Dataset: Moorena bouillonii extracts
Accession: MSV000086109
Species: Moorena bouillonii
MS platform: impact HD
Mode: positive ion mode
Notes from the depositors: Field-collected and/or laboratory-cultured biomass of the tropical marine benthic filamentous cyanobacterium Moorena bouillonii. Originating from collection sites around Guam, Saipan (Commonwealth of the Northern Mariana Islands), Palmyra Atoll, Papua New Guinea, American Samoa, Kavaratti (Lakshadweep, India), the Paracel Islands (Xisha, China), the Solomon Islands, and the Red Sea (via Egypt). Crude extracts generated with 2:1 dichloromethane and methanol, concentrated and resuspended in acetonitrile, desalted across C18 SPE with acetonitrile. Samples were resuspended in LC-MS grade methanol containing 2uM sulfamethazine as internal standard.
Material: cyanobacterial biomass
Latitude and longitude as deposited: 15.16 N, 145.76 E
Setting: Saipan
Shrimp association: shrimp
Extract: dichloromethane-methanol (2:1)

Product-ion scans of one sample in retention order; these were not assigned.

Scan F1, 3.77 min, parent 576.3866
306.1927 (61); 307.1953 (19); 348.2067 (27); 400.2762 (28); 416.3083 (35); 428.2729 (310); 429.2743 (92); 430.2782 (22); 460.2997 (178); 461.3011 (42); 478.3099 (14); 544.3572 (259); 545.3641 (100); 546.3660 (17); 573.4315 (20); 576.3861 (999)

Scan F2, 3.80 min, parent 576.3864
306.1919 (79); 348.2055 (18); 400.2753 (22); 416.3091 (21); 428.2710 (366); 429.2759 (101); 446.2816 (19); 460.2978 (159); 461.2976 (39); 478.3127 (15); 544.3577 (260); 545.3635 (78); 546.3655 (17); 576.3853 (999)

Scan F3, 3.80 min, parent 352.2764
69.0356 (123); 70.0327 (43); 83.0540 (250); 93.0400 (76); 95.0550 (114); 97.0358 (51); 97.0716 (100); 98.0308 (811); 105.0402 (51); 107.0570 (155); 109.0729 (163); 111.0520 (93); 111.0890 (194); 116.0436 (999); 117.0472 (55); 121.0749 (75); 123.0902 (217); 125.0687 (58); 135.0948 (85); 137.1075 (42); 140.0833 (116); 149.1089 (108); 158.0954 (94); 163.1255 (138); 181.1391 (57); 219.1945 (69); 237.2040 (40); 268.1770 (52); 292.2875 (51); 352.2759 (777)

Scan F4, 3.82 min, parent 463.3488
136.0511 (520); 137.0542 (53); 153.0793 (137); 168.0807 (999); 169.0839 (100); 185.1089 (708); 186.1123 (80); 323.2224 (309); 324.2262 (72); 325.2384 (291); 326.2425 (76)

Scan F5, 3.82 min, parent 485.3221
147.0940 (63); 161.1114 (92); 193.1029 (58); 345.2054 (956); 346.2110 (186); 347.2218 (999); 348.2245 (205); 464.4060 (55); 482.4151 (74); 483.3147 (158)

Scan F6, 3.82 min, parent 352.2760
69.0356 (152); 70.0314 (55); 83.0533 (228); 95.0557 (58); 97.0707 (122); 98.0304 (902); 99.0341 (64); 107.0570 (135); 109.0734 (156); 111.0536 (66); 111.0888 (281); 116.0437 (999); 117.0455 (95); 121.0744 (99); 123.0905 (218); 125.0704 (66); 135.0917 (121); 137.1085 (93); 140.0823 (67); 149.1093 (160); 163.1259 (151); 212.1101 (44); 219.1954 (43); 237.2064 (73); 282.1947 (73); 296.2130 (45); 352.2757 (668)

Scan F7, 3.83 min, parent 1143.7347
485.3317 (999); 486.3346 (284); 487.3358 (49); 681.3835 (346); 682.3867 (120)

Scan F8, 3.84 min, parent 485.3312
345.2063 (101); 346.2106 (21); 347.2216 (116); 348.2251 (21); 482.4185 (7); 483.3167 (25); 485.3315 (999)

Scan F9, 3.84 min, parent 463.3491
136.0511 (490); 137.0545 (54); 153.0797 (143); 168.0806 (999); 169.0843 (110); 185.1090 (669); 186.1127 (86); 323.2229 (274); 324.2255 (59); 325.2381 (315); 326.2420 (66)

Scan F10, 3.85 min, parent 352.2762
69.0348 (122); 70.0300 (43); 83.0537 (203); 95.0554 (63); 97.0715 (108); 98.0301 (705); 99.0352 (45); 107.0577 (133); 109.0735 (88); 111.0536 (90); 111.0891 (209); 116.0433 (999); 121.0748 (100); 123.0908 (137); 135.0927 (60); 149.1099 (96); 153.1043 (42); 163.1259 (131); 167.1221 (45); 268.1800 (43); 282.1925 (42); 352.2761 (581)

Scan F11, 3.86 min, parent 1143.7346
485.3325 (999); 486.3360 (299); 681.3845 (350); 682.3865 (124)

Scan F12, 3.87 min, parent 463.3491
136.0511 (505); 137.0544 (55); 153.0795 (140); 168.0807 (999); 169.0838 (102); 185.1090 (644); 186.1123 (70); 323.2229 (249); 324.2263 (53); 325.2387 (298); 326.2412 (66)
